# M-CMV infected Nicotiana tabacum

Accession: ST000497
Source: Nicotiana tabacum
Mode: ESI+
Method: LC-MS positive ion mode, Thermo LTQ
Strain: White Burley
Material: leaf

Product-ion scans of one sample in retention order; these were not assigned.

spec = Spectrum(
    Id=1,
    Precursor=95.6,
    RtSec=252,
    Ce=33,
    ms2=[(94.9, 44), (96.0, 100)]
)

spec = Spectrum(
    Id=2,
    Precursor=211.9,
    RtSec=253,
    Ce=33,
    ms2=[(193.1, 1), (195.0, 100)]
)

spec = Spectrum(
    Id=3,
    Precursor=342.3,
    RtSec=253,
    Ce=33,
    ms2=[(161.1, 1), (325.0, 100)]
)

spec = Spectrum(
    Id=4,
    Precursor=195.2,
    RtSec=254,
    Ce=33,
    ms2=[(132.9, 9), (133.9, 100), (135.0, 27)]
)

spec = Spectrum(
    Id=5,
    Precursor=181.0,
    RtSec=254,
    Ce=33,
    ms2=[(132.1, 9), (133.0, 71), (134.0, 100), (134.9, 21), (147.9, 1), (149.0, 4), (160.9, 3), (162.1, 6), (163.1, 30), (164.1, 2)]
)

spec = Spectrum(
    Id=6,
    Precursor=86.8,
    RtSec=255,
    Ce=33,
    ms2=[(68.9, 1), (86.9, 100)]
)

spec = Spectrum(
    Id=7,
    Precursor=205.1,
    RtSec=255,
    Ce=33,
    ms2=[(116.0, 3), (148.9, 5), (159.0, 2), (169.0, 8), (170.0, 36), (173.0, 1), (174.1, 1), (186.1, 45), (187.1, 100), (188.0, 7)]
)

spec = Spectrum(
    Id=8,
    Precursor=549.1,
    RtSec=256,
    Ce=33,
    ms2=[(172.1, 7), (174.2, 27), (190.1, 67), (350.2, 1), (351.2, 10), (352.0, 100), (353.0, 1), (530.8, 4), (531.7, 7), (532.4, 7)]
)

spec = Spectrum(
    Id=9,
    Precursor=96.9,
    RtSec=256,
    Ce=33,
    ms2=[(69.0, 1), (96.9, 100)]
)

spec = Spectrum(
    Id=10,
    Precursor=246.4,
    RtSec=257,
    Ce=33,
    ms2=[(87.8, 14), (102.0, 12), (106.0, 16), (184.4, 1), (202.2, 6), (228.3, 100), (229.2, 17)]
)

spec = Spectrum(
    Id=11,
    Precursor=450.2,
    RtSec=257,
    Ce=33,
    ms2=[(433.3, 100)]
)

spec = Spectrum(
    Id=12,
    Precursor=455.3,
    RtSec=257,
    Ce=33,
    ms2=[(238.9, 5), (256.9, 4), (262.1, 3), (293.5, 9), (309.4, 15), (311.2, 10), (327.3, 100), (328.3, 11), (335.4, 4), (357.5, 3), (367.4, 12), (368.6, 3), (385.3, 6), (410.3, 4), (411.4, 41), (412.5, 7), (418.3, 5), (419.3, 6), (422.1, 3), (423.4, 4), (436.2, 14), (437.3, 21)]
)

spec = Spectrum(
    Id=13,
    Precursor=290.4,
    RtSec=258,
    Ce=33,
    ms2=[(228.3, 100), (229.3, 15), (272.4, 11), (273.3, 2)]
)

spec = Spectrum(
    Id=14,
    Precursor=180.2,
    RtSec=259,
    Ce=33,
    ms2=[(123.1, 1), (132.0, 19), (133.0, 89), (134.0, 100), (135.0, 19), (137.1, 1), (144.9, 1), (147.2, 1), (147.9, 3), (150.9, 3), (152.0, 2), (160.9, 7), (162.0, 10), (162.9, 42), (180.2, 3)]
)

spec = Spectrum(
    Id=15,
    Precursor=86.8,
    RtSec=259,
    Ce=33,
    ms2=[(85.9, 62), (86.9, 100)]
)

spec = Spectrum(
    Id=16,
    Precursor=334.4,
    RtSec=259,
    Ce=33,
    ms2=[(228.3, 8), (229.4, 1), (272.3, 100), (273.4, 18), (316.4, 2)]
)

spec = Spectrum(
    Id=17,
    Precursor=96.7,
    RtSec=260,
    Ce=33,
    ms2=[(68.9, 1), (96.8, 100)]
)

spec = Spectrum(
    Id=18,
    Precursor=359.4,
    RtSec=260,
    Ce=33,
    ms2=[(313.2, 100), (314.2, 13), (316.3, 4), (317.2, 23), (318.3, 4), (341.4, 2)]
)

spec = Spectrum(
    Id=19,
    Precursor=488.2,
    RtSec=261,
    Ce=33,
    ms2=[(149.0, 42), (167.0, 5), (204.9, 1), (222.9, 100), (434.7, 5), (453.2, 3), (469.7, 1), (470.4, 2), (471.0, 2)]
)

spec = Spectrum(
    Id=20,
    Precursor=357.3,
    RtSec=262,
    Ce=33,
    ms2=[(114.8, 8), (185.1, 28), (195.2, 33), (240.7, 4), (244.9, 7), (259.2, 5), (267.3, 5), (268.1, 5), (269.0, 6), (288.9, 7), (310.1, 9), (311.3, 18), (312.2, 100), (313.1, 4), (315.2, 10), (316.4, 25), (321.4, 11), (324.4, 9), (325.4, 5), (338.6, 21), (339.3, 29), (340.4, 5)]
)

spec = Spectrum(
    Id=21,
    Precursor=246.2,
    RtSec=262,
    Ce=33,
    ms2=[(184.2, 100), (185.2, 12), (228.2, 2), (229.2, 2)]
)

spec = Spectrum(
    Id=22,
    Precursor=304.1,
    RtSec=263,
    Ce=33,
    ms2=[(111.0, 2), (150.2, 2), (198.7, 3), (199.3, 14), (267.2, 1), (269.1, 3), (271.1, 1), (272.1, 2), (285.3, 6), (286.0, 4), (286.8, 100)]
)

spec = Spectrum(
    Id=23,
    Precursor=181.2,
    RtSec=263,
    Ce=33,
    ms2=[(94.9, 2), (107.1, 2), (121.1, 1), (123.0, 1), (132.0, 6), (132.9, 70), (134.0, 100), (135.0, 33), (136.0, 1), (139.0, 1), (145.1, 2), (148.0, 1), (149.0, 6), (153.2, 1), (161.0, 3), (161.9, 4), (163.0, 54), (164.0, 4)]
)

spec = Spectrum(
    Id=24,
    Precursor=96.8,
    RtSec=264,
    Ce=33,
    ms2=[(69.0, 1), (96.9, 100)]
)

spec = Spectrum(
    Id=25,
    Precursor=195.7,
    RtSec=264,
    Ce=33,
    ms2=[(88.9, 1), (133.1, 1), (134.0, 5), (135.0, 3), (137.0, 1), (149.1, 1), (150.1, 1), (151.1, 1), (161.1, 1), (163.1, 52), (163.9, 100), (167.2, 3), (168.2, 4), (177.1, 11), (178.0, 9), (179.0, 4), (181.0, 1), (181.8, 7)]
)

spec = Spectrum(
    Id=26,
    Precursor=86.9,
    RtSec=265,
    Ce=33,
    ms2=[(56.9, 1), (58.9, 1), (69.0, 1), (86.8, 100)]
)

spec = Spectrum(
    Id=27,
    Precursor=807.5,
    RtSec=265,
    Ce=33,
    ms2=[(448.4, 1), (490.5, 1), (492.4, 4), (522.4, 7), (595.5, 1), (613.4, 41), (645.4, 100), (652.4, 4), (684.5, 23), (757.5, 2), (775.5, 48)]
)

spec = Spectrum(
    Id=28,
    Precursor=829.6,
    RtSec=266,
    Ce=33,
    ms2=[(675.4, 3), (676.4, 3), (753.5, 4), (754.6, 2), (797.6, 100), (798.5, 40)]
)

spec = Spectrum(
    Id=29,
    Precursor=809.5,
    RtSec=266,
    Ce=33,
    ms2=[(490.5, 1), (492.4, 1), (522.4, 2), (523.4, 1), (613.4, 27), (614.4, 14), (615.5, 3), (645.4, 34), (646.4, 20), (647.5, 4), (652.4, 3), (653.4, 2), (684.5, 7), (685.5, 5), (757.5, 1), (775.6, 100), (776.5, 52), (777.5, 14)]
)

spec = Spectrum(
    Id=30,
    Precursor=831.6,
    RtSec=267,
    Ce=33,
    ms2=[(753.6, 1), (797.5, 100), (798.5, 61), (799.5, 16)]
)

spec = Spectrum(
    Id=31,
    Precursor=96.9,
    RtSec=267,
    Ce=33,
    ms2=[(95.9, 100), (96.8, 71)]
)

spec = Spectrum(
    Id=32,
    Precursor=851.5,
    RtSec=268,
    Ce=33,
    ms2=[(669.3, 6), (689.5, 1), (775.5, 6), (776.6, 2), (819.6, 100), (820.5, 42), (829.5, 2), (830.9, 4), (831.5, 13)]
)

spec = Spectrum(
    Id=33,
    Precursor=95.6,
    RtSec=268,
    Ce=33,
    ms2=[(95.0, 41), (95.9, 100)]
)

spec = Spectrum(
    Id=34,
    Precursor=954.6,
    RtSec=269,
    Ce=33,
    ms2=[(385.5, 1), (595.5, 1), (611.5, 1), (626.8, 1), (627.6, 7), (628.5, 1), (637.5, 1), (638.7, 1), (639.4, 11), (668.9, 1), (669.6, 8), (760.4, 9), (761.5, 1), (774.5, 2), (791.4, 6), (792.5, 100), (793.6, 11), (831.4, 12), (922.6, 6), (923.6, 2)]
)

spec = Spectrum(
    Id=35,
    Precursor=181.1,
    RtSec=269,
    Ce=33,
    ms2=[(132.0, 7), (133.0, 69), (133.9, 100), (135.0, 24), (148.3, 2), (149.1, 6), (152.2, 1), (161.0, 3), (162.2, 8), (163.0, 38), (164.2, 3)]
)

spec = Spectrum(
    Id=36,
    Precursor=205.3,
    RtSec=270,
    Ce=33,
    ms2=[(149.0, 8), (159.1, 1), (169.0, 7), (170.0, 30), (173.0, 2), (173.9, 3), (186.0, 31), (187.0, 100), (187.9, 8)]
)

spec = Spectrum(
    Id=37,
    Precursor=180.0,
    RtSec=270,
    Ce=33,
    ms2=[(109.0, 1), (123.0, 2), (132.0, 33), (133.0, 100), (134.0, 53), (135.0, 6), (136.0, 1), (137.0, 4), (145.0, 2), (147.0, 3), (147.9, 5), (149.0, 2), (150.3, 1), (151.1, 7), (152.1, 3), (159.9, 1), (161.1, 12), (162.0, 15), (163.0, 96), (165.1, 2), (165.8, 2), (180.1, 3)]
)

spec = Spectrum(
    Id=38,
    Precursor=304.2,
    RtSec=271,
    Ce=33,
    ms2=[(110.9, 2), (199.0, 19), (267.4, 2), (268.7, 1), (271.1, 1), (285.2, 7), (286.2, 12), (286.9, 100)]
)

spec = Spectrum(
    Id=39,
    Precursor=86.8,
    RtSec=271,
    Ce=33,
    ms2=[(68.8, 1), (86.9, 100)]
)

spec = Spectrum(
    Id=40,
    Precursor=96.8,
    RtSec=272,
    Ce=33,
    ms2=[(68.9, 1), (96.9, 100)]
)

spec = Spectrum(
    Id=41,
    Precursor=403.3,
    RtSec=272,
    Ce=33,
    ms2=[(190.1, 25), (191.1, 3), (208.1, 6), (216.1, 10), (217.2, 1), (233.2, 4), (234.1, 85), (235.2, 10), (312.3, 2), (313.2, 22), (314.2, 5), (339.3, 6), (340.2, 1), (356.3, 10), (357.2, 81), (358.2, 18), (359.2, 32), (360.3, 5), (384.8, 45), (385.4, 100), (386.3, 23)]
)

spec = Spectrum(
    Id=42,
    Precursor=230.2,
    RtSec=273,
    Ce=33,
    ms2=[(212.2, 100), (213.1, 2)]
)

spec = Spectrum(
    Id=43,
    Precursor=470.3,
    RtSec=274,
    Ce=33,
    ms2=[(453.4, 100)]
)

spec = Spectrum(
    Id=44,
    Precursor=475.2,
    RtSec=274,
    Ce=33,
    ms2=[(239.0, 17), (247.1, 9), (256.0, 18), (259.1, 14), (285.1, 9), (309.1, 10), (347.3, 38), (366.9, 11), (387.3, 9), (405.4, 23), (431.5, 83), (432.3, 10), (439.6, 25), (442.6, 18), (443.5, 16), (455.8, 14), (456.6, 57), (457.4, 100), (458.5, 27), (460.7, 13), (463.4, 12), (466.3, 19)]
)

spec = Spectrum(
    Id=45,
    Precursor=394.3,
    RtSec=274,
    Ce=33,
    ms2=[(191.1, 12), (209.1, 91), (341.5, 1), (377.1, 100)]
)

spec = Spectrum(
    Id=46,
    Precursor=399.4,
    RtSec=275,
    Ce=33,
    ms2=[(198.2, 14), (199.3, 6), (213.4, 8), (253.5, 7), (272.4, 16), (293.2, 24), (309.4, 34), (324.0, 7), (325.2, 8), (337.3, 7), (339.2, 51), (352.3, 9), (353.4, 12), (354.3, 5), (355.2, 6), (356.3, 6), (363.4, 7), (366.6, 8), (369.3, 5), (380.3, 56), (381.3, 100), (382.4, 9)]
)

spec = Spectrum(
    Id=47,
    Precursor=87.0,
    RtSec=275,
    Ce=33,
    ms2=[(68.9, 2), (86.9, 100)]
)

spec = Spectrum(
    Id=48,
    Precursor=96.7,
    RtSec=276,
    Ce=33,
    ms2=[(95.9, 100), (97.0, 42)]
)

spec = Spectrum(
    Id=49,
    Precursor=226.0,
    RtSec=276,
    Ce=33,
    ms2=[(209.0, 100)]
)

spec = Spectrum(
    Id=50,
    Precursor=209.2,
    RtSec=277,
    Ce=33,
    ms2=[(133.0, 29), (134.0, 100), (135.0, 61), (136.0, 10)]
)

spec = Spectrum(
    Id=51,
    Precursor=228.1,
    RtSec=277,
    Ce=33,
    ms2=[(210.0, 100), (211.2, 3)]
)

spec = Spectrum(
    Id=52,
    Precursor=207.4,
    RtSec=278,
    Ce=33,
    ms2=[(132.1, 12), (133.0, 100), (134.1, 56), (135.0, 3), (179.2, 2)]
)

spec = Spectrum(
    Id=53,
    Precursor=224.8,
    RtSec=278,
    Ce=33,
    ms2=[(105.0, 4), (135.0, 6), (139.2, 5), (149.9, 5), (151.0, 9), (163.0, 4), (165.0, 12), (166.1, 6), (167.1, 6), (168.1, 3), (178.1, 19), (179.1, 17), (183.1, 9), (192.0, 14), (193.2, 5), (195.4, 6), (196.2, 19), (197.1, 10), (206.1, 14), (207.1, 62), (208.2, 100), (209.2, 4)]
)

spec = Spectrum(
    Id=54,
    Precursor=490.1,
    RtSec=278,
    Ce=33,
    ms2=[(473.3, 100)]
)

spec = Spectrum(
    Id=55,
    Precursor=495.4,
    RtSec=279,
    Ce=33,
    ms2=[(255.2, 23), (256.2, 11), (269.4, 9), (327.1, 56), (328.3, 35), (345.2, 16), (347.2, 11), (420.4, 37), (421.4, 31), (448.4, 24), (449.4, 18), (458.4, 16), (459.1, 15), (460.0, 12), (462.2, 15), (463.3, 18), (474.1, 11), (475.4, 9), (476.4, 48), (477.4, 100), (478.5, 22), (482.1, 10)]
)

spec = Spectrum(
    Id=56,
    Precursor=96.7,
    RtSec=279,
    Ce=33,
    ms2=[(95.8, 100), (96.9, 45)]
)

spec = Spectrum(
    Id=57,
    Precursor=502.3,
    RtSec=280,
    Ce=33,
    ms2=[(173.1, 5), (185.2, 4), (191.1, 4), (199.2, 6), (203.2, 8), (213.2, 9), (221.2, 4), (227.4, 5), (229.2, 6), (231.3, 3), (243.4, 4), (259.3, 14), (269.3, 100), (286.7, 9), (287.3, 93), (305.3, 6), (395.4, 5), (413.4, 8), (431.3, 19), (449.4, 55), (483.5, 4), (484.2, 22)]
)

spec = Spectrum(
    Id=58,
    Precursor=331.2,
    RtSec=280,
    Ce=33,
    ms2=[(105.1, 3), (121.9, 6), (176.1, 2), (177.0, 3), (241.3, 3), (243.1, 2), (252.6, 5), (257.1, 29), (258.1, 3), (267.3, 3), (268.4, 3), (277.4, 3), (284.3, 6), (285.2, 7), (287.1, 7), (295.2, 15), (298.2, 7), (299.2, 8), (311.3, 2), (312.2, 27), (313.3, 100), (314.2, 61)]
)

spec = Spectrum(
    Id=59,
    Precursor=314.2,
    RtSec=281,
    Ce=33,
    ms2=[(133.2, 8), (134.1, 37), (135.1, 56), (191.3, 7), (192.0, 100), (193.0, 37), (194.1, 3), (254.3, 1), (281.1, 1), (282.3, 4), (296.3, 1), (297.2, 1)]
)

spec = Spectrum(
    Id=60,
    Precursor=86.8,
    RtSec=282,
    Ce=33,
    ms2=[(68.9, 1), (86.9, 100)]
)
